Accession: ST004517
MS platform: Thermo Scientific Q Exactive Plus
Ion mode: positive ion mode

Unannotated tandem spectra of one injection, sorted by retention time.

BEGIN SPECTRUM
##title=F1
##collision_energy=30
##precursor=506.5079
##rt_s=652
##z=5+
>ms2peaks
    177.112: 588
    199.125: 216
    207.065: 999
    208.069: 135
    221.139: 279
    243.151: 93
    265.164: 66
    283.175: 80
    489.233: 208
    490.236: 65
END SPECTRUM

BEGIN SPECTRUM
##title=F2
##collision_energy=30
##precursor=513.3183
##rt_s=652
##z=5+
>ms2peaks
    177.112: 999
    190.120: 109
    199.125: 439
    199.626: 103
    221.138: 621
    229.652: 123
    243.152: 351
    251.665: 105
    265.164: 226
    327.201: 109
END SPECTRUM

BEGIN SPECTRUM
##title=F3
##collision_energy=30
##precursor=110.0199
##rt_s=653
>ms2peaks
    65.422: 219
    67.903: 637
    67.908: 999
    97.428: 633
    104.107: 191
END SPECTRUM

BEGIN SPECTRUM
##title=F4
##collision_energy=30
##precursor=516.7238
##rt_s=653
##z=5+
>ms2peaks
    199.125: 539
    221.139: 999
    229.652: 255
    243.151: 366
    251.665: 268
    265.165: 298
    273.679: 142
    283.176: 153
    327.202: 140
    353.218: 131
END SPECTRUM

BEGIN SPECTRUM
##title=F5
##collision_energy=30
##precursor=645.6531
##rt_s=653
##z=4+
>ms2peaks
    177.112: 999
    199.125: 286
    207.639: 162
    221.139: 552
    229.652: 260
    243.151: 268
    251.664: 197
    265.165: 158
    270.840: 146
    273.678: 146
END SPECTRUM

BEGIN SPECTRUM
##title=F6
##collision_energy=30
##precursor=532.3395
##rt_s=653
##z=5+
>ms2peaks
    199.125: 633
    221.139: 999
    229.652: 256
    243.152: 398
    251.665: 264
    265.165: 236
    273.678: 212
    525.531: 211
    525.731: 242
    525.930: 223
END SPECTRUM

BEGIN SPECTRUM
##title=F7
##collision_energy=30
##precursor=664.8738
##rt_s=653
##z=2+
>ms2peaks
    102.068: 65
    110.036: 234
    133.086: 564
    149.023: 139
    177.112: 222
    193.050: 394
    221.139: 90
    237.076: 999
    238.079: 65
    281.102: 125
END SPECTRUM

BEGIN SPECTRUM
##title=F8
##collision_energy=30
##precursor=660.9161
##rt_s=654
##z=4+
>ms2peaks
    199.125: 411
    221.139: 727
    229.652: 309
    251.665: 276
    652.655: 266
    656.662: 528
    656.911: 999
    657.161: 547
    657.412: 284
    660.922: 292
END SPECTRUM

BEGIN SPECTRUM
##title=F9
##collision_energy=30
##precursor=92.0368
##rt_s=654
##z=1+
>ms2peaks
    52.019: 483
    67.902: 999
    89.002: 339
END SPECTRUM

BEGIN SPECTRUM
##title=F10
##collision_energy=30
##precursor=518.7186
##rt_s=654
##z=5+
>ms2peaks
    178.116: 140
    190.120: 149
    199.125: 784
    199.627: 167
    221.139: 999
    221.640: 170
    243.152: 425
    243.653: 145
    265.165: 271
    283.175: 190
END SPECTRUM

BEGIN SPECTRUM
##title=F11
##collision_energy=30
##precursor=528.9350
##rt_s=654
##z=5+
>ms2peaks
    199.126: 575
    221.139: 999
    229.652: 345
    243.152: 422
    251.665: 274
    265.165: 268
    270.840: 185
    273.678: 235
    283.175: 200
    285.516: 189
END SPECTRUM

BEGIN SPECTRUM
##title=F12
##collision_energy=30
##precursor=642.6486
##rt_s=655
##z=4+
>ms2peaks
    177.112: 999
    193.049: 188
    199.125: 276
    221.139: 559
    237.076: 305
    325.129: 202
    638.143: 300
    638.393: 547
    638.642: 346
    642.650: 305
END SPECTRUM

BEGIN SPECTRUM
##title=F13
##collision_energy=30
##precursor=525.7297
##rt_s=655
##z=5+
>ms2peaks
    199.125: 557
    221.139: 999
    221.641: 154
    229.652: 260
    243.152: 423
    251.665: 264
    265.165: 314
    273.677: 149
    283.177: 179
    285.516: 163
END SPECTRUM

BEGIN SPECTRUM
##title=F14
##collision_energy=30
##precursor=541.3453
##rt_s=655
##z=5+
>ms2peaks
    199.125: 620
    221.139: 999
    229.652: 273
    243.152: 358
    251.665: 236
    265.165: 269
    273.678: 225
    285.516: 196
    534.536: 249
    534.736: 229
END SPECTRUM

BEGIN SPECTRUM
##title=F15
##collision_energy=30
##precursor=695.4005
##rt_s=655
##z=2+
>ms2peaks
    110.036: 201
    133.086: 341
    149.023: 165
    177.112: 121
    193.049: 578
    237.076: 999
    238.079: 94
    281.102: 91
    686.888: 130
    695.401: 288
END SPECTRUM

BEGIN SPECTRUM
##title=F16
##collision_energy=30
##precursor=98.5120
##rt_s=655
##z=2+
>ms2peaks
    55.055: 145
    57.936: 212
    67.905: 199
    67.909: 617
    72.938: 251
    79.055: 324
    81.070: 999
    87.004: 278
    88.004: 135
    113.964: 279
END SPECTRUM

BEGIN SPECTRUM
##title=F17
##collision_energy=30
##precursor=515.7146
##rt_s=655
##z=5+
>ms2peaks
    177.112: 999
    177.614: 64
    199.125: 425
    199.627: 71
    221.139: 463
    221.641: 72
    243.152: 164
    265.165: 103
    283.176: 114
    327.201: 87
END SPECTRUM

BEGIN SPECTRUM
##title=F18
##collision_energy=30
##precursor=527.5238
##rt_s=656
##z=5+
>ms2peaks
    190.120: 185
    199.125: 877
    199.627: 151
    221.139: 999
    221.641: 207
    229.652: 134
    243.152: 475
    265.165: 377
    283.175: 219
    327.202: 169
END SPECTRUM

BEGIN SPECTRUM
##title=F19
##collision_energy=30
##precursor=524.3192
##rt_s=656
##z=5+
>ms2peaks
    190.120: 174
    199.125: 966
    221.139: 999
    221.640: 183
    243.152: 360
    265.165: 315
    283.175: 258
    327.202: 216
    371.228: 177
    415.254: 138
END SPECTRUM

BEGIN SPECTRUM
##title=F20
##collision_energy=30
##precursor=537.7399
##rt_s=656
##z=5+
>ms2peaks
    199.126: 682
    221.139: 999
    221.640: 197
    229.652: 281
    243.152: 428
    251.665: 328
    265.165: 287
    270.840: 179
    273.678: 252
    285.516: 237
END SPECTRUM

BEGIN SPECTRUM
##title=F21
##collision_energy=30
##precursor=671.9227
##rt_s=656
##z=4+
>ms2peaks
    199.126: 391
    221.139: 733
    229.652: 311
    237.076: 324
    251.665: 261
    667.668: 578
    667.918: 999
    668.168: 491
    668.419: 329
    671.926: 494
END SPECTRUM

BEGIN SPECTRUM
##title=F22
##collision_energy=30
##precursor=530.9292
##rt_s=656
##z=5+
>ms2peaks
    190.120: 148
    199.125: 785
    221.139: 999
    221.641: 161
    229.652: 169
    243.152: 558
    251.665: 202
    265.165: 400
    283.176: 173
    327.201: 152
END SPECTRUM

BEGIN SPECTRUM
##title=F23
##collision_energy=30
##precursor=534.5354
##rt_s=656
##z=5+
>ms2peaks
    199.125: 698
    221.139: 999
    221.641: 194
    229.652: 312
    237.076: 205
    243.152: 418
    251.664: 292
    265.164: 372
    283.175: 197
    300.192: 192
END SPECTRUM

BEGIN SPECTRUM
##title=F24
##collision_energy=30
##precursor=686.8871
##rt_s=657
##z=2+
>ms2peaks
    110.036: 220
    133.086: 410
    149.023: 138
    177.112: 132
    193.049: 370
    221.138: 85
    237.076: 999
    238.079: 85
    281.102: 174
    325.128: 63
END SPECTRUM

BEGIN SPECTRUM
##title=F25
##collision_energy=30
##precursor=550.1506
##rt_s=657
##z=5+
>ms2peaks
    199.125: 609
    221.139: 999
    229.651: 261
    243.151: 420
    251.664: 269
    265.164: 251
    300.185: 347
    543.341: 407
    543.542: 402
    546.746: 273
END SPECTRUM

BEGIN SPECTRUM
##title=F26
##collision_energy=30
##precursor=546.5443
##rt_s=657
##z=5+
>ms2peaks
    199.125: 585
    207.639: 223
    221.139: 999
    229.652: 330
    243.152: 441
    251.665: 272
    265.165: 310
    285.516: 212
    295.691: 222
    300.191: 238
END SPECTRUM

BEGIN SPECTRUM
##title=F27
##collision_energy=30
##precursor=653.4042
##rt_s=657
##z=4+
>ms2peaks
    199.125: 567
    221.139: 797
    243.151: 314
    251.665: 255
    265.165: 298
    649.151: 581
    649.400: 999
    649.649: 618
    649.903: 269
    653.411: 575
END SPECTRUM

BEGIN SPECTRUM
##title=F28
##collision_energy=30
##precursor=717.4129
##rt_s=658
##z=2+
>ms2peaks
    110.036: 207
    133.086: 374
    149.023: 208
    177.112: 133
    193.049: 728
    237.076: 999
    238.079: 87
    281.102: 108
    708.901: 140
    717.414: 331
END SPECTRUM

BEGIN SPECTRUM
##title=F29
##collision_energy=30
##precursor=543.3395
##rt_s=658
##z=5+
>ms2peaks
    199.125: 683
    221.139: 999
    221.640: 192
    229.652: 293
    243.152: 444
    251.665: 325
    265.164: 318
    273.678: 199
    283.176: 178
    285.516: 190
END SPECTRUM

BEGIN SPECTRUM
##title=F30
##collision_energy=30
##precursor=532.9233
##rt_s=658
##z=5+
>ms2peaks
    190.120: 177
    199.125: 789
    199.627: 195
    221.139: 999
    221.640: 140
    243.152: 330
    265.164: 250
    283.175: 264
    327.202: 160
    415.254: 135
END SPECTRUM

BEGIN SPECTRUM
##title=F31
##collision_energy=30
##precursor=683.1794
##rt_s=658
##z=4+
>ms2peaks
    199.125: 389
    221.139: 698
    229.652: 250
    243.152: 265
    251.665: 276
    678.674: 529
    678.924: 999
    679.174: 647
    679.424: 335
    683.180: 833
END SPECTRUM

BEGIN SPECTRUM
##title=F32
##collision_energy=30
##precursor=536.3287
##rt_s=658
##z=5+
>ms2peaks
    190.120: 175
    199.125: 664
    199.627: 125
    221.138: 999
    221.640: 220
    243.152: 345
    251.665: 125
    265.165: 300
    283.175: 186
    327.202: 138
END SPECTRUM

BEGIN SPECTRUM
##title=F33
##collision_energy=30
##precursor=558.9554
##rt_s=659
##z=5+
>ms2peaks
    199.125: 654
    221.139: 999
    229.652: 300
    243.152: 375
    251.664: 246
    265.165: 241
    551.946: 268
    552.146: 447
    552.346: 414
    555.551: 276
END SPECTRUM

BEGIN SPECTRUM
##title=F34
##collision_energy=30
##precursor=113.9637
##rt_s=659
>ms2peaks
    67.765: 808
    67.769: 999
    97.424: 947
    98.343: 165
END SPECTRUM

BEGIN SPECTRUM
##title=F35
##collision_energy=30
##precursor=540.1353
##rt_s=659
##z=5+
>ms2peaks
    190.119: 188
    199.125: 752
    199.627: 162
    221.139: 999
    221.640: 183
    229.652: 268
    243.152: 439
    251.665: 215
    265.164: 285
    283.175: 164
END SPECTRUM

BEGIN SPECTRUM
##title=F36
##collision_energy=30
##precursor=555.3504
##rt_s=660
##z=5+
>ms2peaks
    199.125: 704
    207.639: 239
    221.138: 999
    229.652: 393
    243.151: 539
    251.665: 331
    265.164: 389
    273.678: 277
    285.515: 246
    300.191: 235
END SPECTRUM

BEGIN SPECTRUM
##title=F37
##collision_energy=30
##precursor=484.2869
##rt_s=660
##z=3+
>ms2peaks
    110.036: 185
    133.086: 441
    149.023: 237
    177.112: 229
    193.050: 709
    194.053: 93
    221.139: 93
    237.076: 999
    238.079: 125
    717.416: 96
END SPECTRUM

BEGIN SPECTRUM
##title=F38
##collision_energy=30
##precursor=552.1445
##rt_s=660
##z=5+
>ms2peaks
    199.125: 542
    207.639: 157
    221.139: 999
    221.640: 151
    229.652: 244
    243.152: 409
    251.664: 271
    265.164: 302
    273.678: 183
    285.516: 171
END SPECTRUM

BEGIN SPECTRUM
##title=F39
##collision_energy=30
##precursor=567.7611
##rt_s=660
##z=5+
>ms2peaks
    199.125: 661
    221.139: 999
    229.652: 313
    243.152: 383
    251.665: 250
    265.165: 289
    560.951: 556
    561.151: 361
    564.357: 368
    564.557: 277
END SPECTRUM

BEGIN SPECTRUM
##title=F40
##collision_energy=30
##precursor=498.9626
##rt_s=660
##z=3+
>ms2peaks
    110.036: 115
    133.086: 409
    149.023: 317
    177.112: 167
    193.050: 999
    194.053: 94
    221.139: 67
    237.076: 552
    238.079: 62
    739.428: 81
END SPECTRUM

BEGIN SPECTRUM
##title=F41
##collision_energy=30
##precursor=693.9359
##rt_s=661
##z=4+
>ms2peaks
    193.050: 700
    199.126: 430
    221.139: 701
    237.076: 999
    251.665: 271
    325.129: 280
    689.681: 486
    689.931: 729
    690.181: 513
    693.941: 504
END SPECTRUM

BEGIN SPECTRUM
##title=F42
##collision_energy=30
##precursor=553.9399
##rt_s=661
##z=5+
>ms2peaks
    190.120: 154
    199.125: 781
    199.627: 154
    221.139: 999
    221.641: 196
    229.652: 149
    243.152: 460
    265.165: 333
    283.175: 221
    309.192: 152
END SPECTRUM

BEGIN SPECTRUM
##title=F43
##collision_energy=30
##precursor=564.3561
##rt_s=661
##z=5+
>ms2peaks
    199.125: 573
    221.139: 999
    229.652: 300
    243.152: 333
    251.665: 288
    265.165: 266
    270.840: 209
    273.678: 259
    295.691: 254
    300.192: 177
END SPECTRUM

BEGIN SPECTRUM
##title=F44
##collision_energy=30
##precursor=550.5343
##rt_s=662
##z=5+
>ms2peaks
    190.120: 116
    199.125: 412
    199.627: 94
    207.065: 999
    208.069: 115
    221.139: 522
    243.151: 173
    265.165: 144
    283.175: 113
    533.259: 234
END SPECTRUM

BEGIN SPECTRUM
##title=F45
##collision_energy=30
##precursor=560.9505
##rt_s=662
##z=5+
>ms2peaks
    199.125: 619
    221.139: 999
    229.652: 269
    243.152: 479
    251.665: 274
    265.165: 330
    270.840: 198
    273.678: 215
    283.175: 199
    285.516: 166
END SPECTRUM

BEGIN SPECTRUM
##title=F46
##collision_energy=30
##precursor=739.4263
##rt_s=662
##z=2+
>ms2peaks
    110.036: 193
    133.086: 306
    149.023: 139
    177.112: 105
    193.049: 412
    237.076: 999
    238.079: 90
    281.102: 114
    730.914: 99
    739.427: 324
END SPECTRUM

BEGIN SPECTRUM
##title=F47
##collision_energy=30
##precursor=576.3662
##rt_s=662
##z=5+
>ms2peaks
    199.125: 682
    221.139: 999
    229.652: 380
    243.152: 468
    251.665: 289
    569.557: 335
    569.757: 594
    569.957: 536
    573.163: 477
    573.362: 419
END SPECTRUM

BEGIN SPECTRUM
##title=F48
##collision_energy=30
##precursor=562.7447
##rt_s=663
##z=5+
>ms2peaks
    199.125: 695
    199.627: 150
    221.139: 999
    221.640: 162
    229.651: 124
    243.152: 380
    265.165: 317
    283.175: 180
    327.201: 140
    371.227: 126
END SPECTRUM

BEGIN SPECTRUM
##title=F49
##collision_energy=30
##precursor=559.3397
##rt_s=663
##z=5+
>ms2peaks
    199.125: 865
    199.627: 154
    221.138: 999
    221.640: 188
    243.151: 324
    265.164: 281
    283.175: 236
    309.191: 136
    327.202: 183
    371.227: 140
END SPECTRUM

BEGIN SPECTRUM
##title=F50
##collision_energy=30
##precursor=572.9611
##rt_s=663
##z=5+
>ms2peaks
    199.125: 704
    207.639: 178
    221.138: 999
    229.652: 345
    243.152: 454
    251.664: 298
    265.165: 296
    273.677: 256
    285.516: 254
    295.692: 175
END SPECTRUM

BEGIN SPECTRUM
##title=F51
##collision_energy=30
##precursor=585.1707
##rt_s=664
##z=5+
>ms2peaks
    221.139: 999
    229.652: 322
    243.151: 376
    251.665: 268
    578.363: 297
    578.562: 619
    578.763: 380
    578.962: 272
    581.968: 490
    582.167: 290
END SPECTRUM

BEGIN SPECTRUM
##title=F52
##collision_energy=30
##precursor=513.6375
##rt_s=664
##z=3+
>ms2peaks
    110.036: 162
    133.086: 475
    149.023: 350
    177.112: 200
    193.050: 999
    194.053: 88
    221.138: 98
    237.076: 977
    238.080: 115
    665.420: 80
END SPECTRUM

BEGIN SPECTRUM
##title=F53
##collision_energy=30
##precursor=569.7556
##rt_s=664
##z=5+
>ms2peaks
    199.125: 659
    207.639: 186
    221.139: 999
    229.652: 341
    243.152: 415
    251.665: 256
    265.165: 232
    273.678: 181
    300.191: 185
    566.952: 220
END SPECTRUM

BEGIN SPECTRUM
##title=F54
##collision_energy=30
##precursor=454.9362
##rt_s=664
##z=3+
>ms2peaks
    110.036: 999
    133.086: 397
    177.112: 165
    193.050: 141
    273.134: 115
    281.103: 190
    295.147: 137
    317.161: 160
    325.128: 152
    369.155: 147
END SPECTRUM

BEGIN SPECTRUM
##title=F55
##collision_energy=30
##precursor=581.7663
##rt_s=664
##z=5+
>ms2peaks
    207.639: 187
    221.138: 999
    229.652: 323
    243.152: 405
    251.665: 350
    265.165: 268
    273.678: 266
    283.175: 197
    295.692: 215
    300.191: 239
END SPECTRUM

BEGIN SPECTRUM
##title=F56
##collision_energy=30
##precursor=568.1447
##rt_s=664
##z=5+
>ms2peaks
    199.125: 845
    199.627: 197
    221.139: 999
    221.640: 161
    243.151: 376
    265.165: 299
    283.175: 235
    309.191: 123
    327.201: 142
    371.228: 129
END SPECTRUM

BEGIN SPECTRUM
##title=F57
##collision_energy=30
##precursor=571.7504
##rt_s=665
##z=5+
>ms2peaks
    199.125: 708
    199.627: 142
    221.139: 999
    221.640: 160
    229.652: 164
    243.152: 481
    265.165: 368
    283.175: 195
    309.191: 130
    327.202: 145
END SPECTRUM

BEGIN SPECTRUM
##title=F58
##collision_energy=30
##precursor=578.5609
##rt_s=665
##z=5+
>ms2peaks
    199.125: 679
    221.139: 999
    229.652: 249
    243.152: 434
    251.665: 281
    265.165: 283
    273.678: 250
    283.175: 241
    300.192: 164
    575.758: 161
END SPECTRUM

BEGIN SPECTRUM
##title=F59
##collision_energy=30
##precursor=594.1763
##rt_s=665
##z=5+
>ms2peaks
    207.065: 385
    221.138: 999
    229.652: 300
    243.152: 408
    587.167: 369
    587.367: 646
    587.567: 441
    590.572: 475
    590.773: 740
    590.972: 548
END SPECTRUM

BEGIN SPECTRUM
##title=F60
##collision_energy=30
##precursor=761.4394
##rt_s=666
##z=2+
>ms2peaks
    110.036: 276
    133.086: 371
    149.023: 177
    177.112: 152
    193.049: 457
    237.076: 999
    281.102: 319
    752.927: 155
    753.430: 95
    761.440: 543
END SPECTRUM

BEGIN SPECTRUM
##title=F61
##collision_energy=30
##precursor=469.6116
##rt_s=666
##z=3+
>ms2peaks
    110.036: 999
    110.538: 114
    133.086: 400
    177.112: 150
    193.049: 183
    273.133: 116
    281.102: 161
    295.147: 114
    325.128: 155
    369.155: 120
END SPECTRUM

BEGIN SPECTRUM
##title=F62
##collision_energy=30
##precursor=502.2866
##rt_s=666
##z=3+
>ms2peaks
    110.036: 231
    124.081: 114
    133.086: 726
    149.024: 300
    177.112: 304
    193.050: 754
    199.125: 99
    221.138: 181
    237.076: 999
    238.079: 120
END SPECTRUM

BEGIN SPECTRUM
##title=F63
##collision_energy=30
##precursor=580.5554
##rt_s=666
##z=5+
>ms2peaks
    199.125: 659
    199.627: 136
    221.139: 999
    221.640: 185
    229.652: 140
    243.152: 395
    243.654: 134
    265.165: 309
    283.175: 174
    327.201: 125
END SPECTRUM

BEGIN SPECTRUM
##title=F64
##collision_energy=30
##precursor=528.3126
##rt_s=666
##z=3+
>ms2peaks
    110.036: 173
    133.086: 509
    149.023: 312
    177.112: 225
    193.050: 999
    194.053: 106
    221.138: 95
    237.076: 988
    238.079: 117
    665.419: 85
END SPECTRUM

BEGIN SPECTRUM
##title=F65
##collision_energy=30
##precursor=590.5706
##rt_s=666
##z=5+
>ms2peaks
    207.639: 195
    221.139: 999
    229.652: 348
    243.152: 399
    251.665: 365
    265.165: 325
    273.678: 185
    283.175: 201
    299.139: 247
    466.234: 624
END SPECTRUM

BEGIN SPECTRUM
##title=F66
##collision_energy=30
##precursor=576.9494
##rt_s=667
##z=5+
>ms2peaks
    199.125: 764
    199.627: 140
    207.065: 521
    221.139: 999
    221.640: 184
    243.152: 399
    265.165: 298
    283.176: 193
    309.192: 115
    327.201: 142
END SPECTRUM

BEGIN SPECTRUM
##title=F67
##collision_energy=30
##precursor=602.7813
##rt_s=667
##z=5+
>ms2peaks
    221.139: 999
    229.652: 285
    243.151: 369
    595.972: 463
    596.173: 687
    596.372: 490
    599.377: 582
    599.578: 910
    599.779: 761
    599.978: 310
END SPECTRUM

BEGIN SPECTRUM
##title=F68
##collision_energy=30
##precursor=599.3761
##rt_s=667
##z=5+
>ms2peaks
    207.639: 170
    221.139: 999
    229.652: 309
    243.152: 370
    251.665: 348
    265.165: 277
    270.840: 209
    273.678: 246
    283.175: 241
    295.691: 182
END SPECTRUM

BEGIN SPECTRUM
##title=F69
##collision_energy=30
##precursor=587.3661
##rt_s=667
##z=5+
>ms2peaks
    221.139: 999
    229.651: 190
    243.151: 384
    251.664: 234
    265.164: 270
    283.175: 202
    581.357: 187
    584.562: 290
    584.764: 503
    584.962: 285
END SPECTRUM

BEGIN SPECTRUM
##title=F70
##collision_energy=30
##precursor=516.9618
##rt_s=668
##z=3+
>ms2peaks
    110.036: 191
    133.086: 501
    149.023: 260
    177.112: 221
    193.049: 626
    199.125: 87
    221.138: 132
    237.076: 999
    238.079: 105
    281.102: 73
END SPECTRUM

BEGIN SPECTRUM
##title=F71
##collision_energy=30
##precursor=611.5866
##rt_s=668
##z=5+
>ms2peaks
    221.138: 999
    243.152: 336
    251.665: 298
    604.778: 335
    604.977: 530
    605.178: 510
    608.182: 406
    608.382: 903
    608.583: 788
    608.784: 373
END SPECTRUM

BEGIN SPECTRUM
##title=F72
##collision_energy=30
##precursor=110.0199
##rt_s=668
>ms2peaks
    61.502: 97
    67.893: 999
    96.975: 133
    97.425: 455
    98.408: 107
END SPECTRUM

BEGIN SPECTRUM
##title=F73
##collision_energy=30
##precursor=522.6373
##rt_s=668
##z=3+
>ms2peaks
    110.036: 291
    133.086: 619
    149.024: 306
    177.112: 235
    193.050: 679
    199.126: 84
    221.139: 160
    237.076: 999
    238.080: 116
    281.102: 103
END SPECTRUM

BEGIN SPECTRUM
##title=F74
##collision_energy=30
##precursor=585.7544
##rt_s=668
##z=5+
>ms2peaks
    221.139: 999
    221.640: 163
    243.152: 400
    251.666: 132
    265.164: 264
    283.176: 205
    309.191: 150
    327.201: 131
    353.216: 123
    371.228: 115
END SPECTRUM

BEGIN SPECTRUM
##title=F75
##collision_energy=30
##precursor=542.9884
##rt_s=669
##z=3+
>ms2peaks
    133.086: 398
    149.023: 245
    177.112: 183
    193.050: 702
    194.053: 70
    221.139: 82
    237.076: 999
    238.079: 109
    687.432: 106
    687.935: 71
END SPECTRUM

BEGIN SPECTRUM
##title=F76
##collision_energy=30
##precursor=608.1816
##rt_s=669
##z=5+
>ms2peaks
    221.139: 999
    229.652: 269
    243.152: 367
    251.665: 277
    265.165: 349
    273.678: 285
    283.175: 178
    285.516: 195
    295.691: 226
    300.191: 180
END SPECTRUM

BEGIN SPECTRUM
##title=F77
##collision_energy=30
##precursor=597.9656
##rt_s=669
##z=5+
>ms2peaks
    221.139: 999
    221.641: 155
    229.652: 132
    243.152: 489
    243.653: 166
    251.665: 127
    265.165: 306
    270.840: 129
    283.175: 186
    327.201: 132
END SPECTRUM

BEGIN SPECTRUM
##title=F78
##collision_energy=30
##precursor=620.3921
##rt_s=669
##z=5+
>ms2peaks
    221.139: 977
    229.652: 294
    243.152: 393
    613.783: 623
    613.984: 420
    614.184: 270
    616.988: 385
    617.189: 999
    617.389: 777
    617.589: 383
END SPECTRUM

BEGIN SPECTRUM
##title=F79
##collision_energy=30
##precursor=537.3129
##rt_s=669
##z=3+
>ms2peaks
    133.086: 468
    149.023: 239
    177.112: 236
    193.050: 615
    199.125: 65
    221.139: 130
    229.652: 59
    237.076: 999
    238.079: 135
    281.102: 72
END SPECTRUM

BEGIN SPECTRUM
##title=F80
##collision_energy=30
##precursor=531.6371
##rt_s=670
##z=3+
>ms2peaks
    110.036: 215
    133.086: 515
    149.024: 264
    177.112: 255
    193.050: 522
    199.125: 89
    221.139: 137
    237.076: 999
    238.079: 105
    281.102: 79
END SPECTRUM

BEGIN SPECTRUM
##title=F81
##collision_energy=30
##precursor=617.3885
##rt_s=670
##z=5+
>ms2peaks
    221.139: 999
    221.640: 180
    229.652: 325
    243.151: 467
    251.665: 368
    265.165: 295
    273.678: 263
    283.176: 199
    285.516: 202
    295.692: 204
END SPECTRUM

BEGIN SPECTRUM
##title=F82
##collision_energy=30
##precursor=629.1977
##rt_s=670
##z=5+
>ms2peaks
    221.139: 695
    243.152: 247
    251.665: 226
    622.589: 450
    622.788: 358
    622.988: 237
    625.795: 406
    625.994: 999
    626.194: 705
    626.395: 406
END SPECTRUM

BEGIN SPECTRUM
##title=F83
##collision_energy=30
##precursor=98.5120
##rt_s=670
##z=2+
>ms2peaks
    55.055: 133
    57.935: 255
    67.884: 693
    70.066: 136
    72.938: 210
    79.054: 185
    81.070: 999
    87.004: 312
    97.009: 119
    113.963: 255
END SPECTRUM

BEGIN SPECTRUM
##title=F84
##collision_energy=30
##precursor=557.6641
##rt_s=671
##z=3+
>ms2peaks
    133.086: 413
    149.023: 258
    177.112: 188
    193.050: 710
    221.138: 88
    237.076: 999
    238.079: 104
    281.102: 66
    709.446: 98
    709.946: 76
END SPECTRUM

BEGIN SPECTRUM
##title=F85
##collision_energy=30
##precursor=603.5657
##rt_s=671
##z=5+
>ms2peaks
    221.139: 999
    221.641: 144
    243.152: 462
    251.665: 114
    265.165: 295
    273.677: 143
    283.175: 191
    309.192: 154
    327.202: 142
    353.219: 121
END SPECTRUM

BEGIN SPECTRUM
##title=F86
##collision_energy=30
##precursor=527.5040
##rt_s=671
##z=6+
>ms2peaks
    221.139: 999
    229.652: 245
    237.076: 907
    239.103: 937
    243.152: 318
    251.665: 218
    265.165: 231
    273.678: 181
    283.176: 170
    466.930: 162
END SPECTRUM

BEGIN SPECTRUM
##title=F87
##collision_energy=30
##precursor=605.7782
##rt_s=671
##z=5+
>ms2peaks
    221.139: 999
    243.152: 392
    265.165: 238
    283.175: 202
    598.974: 158
    602.173: 245
    602.373: 266
    602.576: 335
    602.777: 180
    605.778: 165
END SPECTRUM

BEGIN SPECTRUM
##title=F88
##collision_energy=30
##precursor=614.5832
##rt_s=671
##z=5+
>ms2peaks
    221.139: 999
    243.152: 348
    265.165: 249
    305.186: 280
    306.190: 252
    607.774: 239
    610.979: 280
    611.179: 747
    611.379: 327
    614.581: 234
END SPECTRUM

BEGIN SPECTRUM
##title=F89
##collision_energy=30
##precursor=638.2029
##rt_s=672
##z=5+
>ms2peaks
    221.139: 901
    243.151: 281
    251.665: 276
    631.394: 489
    631.594: 408
    634.600: 494
    634.800: 999
    634.999: 895
    635.200: 360
    638.204: 489
END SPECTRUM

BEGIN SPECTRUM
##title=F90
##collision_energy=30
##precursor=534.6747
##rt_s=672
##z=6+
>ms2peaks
    221.139: 999
    221.640: 147
    229.652: 220
    237.076: 185
    243.152: 382
    251.665: 175
    265.165: 250
    273.678: 157
    283.175: 185
    285.516: 154
END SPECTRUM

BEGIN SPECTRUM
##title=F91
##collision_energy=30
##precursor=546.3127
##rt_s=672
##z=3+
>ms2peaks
    124.081: 101
    133.086: 759
    149.023: 239
    177.112: 378
    193.050: 533
    199.125: 122
    221.138: 193
    237.076: 999
    238.079: 121
    281.102: 127
END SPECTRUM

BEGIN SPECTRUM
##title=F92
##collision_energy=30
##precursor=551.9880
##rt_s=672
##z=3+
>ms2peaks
    124.081: 73
    133.086: 526
    149.023: 253
    177.112: 278
    193.050: 518
    199.125: 71
    221.138: 158
    237.076: 999
    238.079: 99
    281.102: 121
END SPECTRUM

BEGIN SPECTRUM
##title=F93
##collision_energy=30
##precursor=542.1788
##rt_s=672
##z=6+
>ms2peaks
    229.652: 437
    237.076: 999
    243.152: 625
    251.665: 361
    265.165: 454
    273.678: 273
    283.175: 322
    285.516: 260
    295.692: 301
    309.191: 299
END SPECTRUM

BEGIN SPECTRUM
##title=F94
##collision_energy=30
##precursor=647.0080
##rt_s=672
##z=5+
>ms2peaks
    229.652: 242
    243.152: 347
    265.165: 277
    640.199: 452
    640.398: 272
    643.405: 490
    643.604: 999
    643.804: 800
    644.004: 418
    647.010: 461
END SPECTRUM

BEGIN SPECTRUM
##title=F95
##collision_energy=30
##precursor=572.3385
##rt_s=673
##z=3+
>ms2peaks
    133.086: 405
    149.023: 251
    177.112: 179
    193.050: 586
    221.139: 84
    237.076: 999
    238.079: 108
    281.102: 72
    731.459: 118
    731.961: 80
END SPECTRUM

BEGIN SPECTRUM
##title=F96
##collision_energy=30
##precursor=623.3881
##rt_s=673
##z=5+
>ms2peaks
    221.139: 999
    243.152: 436
    265.164: 258
    283.175: 206
    619.635: 381
    619.783: 241
    619.885: 455
    619.985: 378
    620.195: 444
    620.383: 198
END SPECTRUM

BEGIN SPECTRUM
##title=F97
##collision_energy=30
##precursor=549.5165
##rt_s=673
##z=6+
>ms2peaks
    229.652: 526
    243.152: 999
    251.665: 589
    265.165: 639
    270.840: 360
    283.176: 552
    285.516: 383
    295.691: 403
    353.218: 349
    543.844: 377
END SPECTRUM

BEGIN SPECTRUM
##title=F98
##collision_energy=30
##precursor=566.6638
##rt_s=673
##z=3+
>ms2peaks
    133.086: 478
    149.023: 275
    177.112: 237
    193.050: 596
    194.053: 54
    199.125: 68
    221.139: 110
    237.076: 999
    238.079: 114
    281.103: 89
END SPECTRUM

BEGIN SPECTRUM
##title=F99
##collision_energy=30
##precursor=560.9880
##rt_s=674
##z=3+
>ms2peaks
    124.081: 110
    133.086: 703
    149.023: 267
    177.112: 405
    193.050: 531
    199.125: 139
    221.139: 202
    237.076: 999
    243.152: 112
    281.102: 137
END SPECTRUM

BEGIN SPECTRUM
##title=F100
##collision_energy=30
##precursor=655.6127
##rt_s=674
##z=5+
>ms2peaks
    229.652: 274
    243.152: 512
    265.165: 322
    649.005: 317
    649.207: 266
    652.214: 488
    652.410: 999
    652.611: 979
    652.807: 369
    655.617: 272
END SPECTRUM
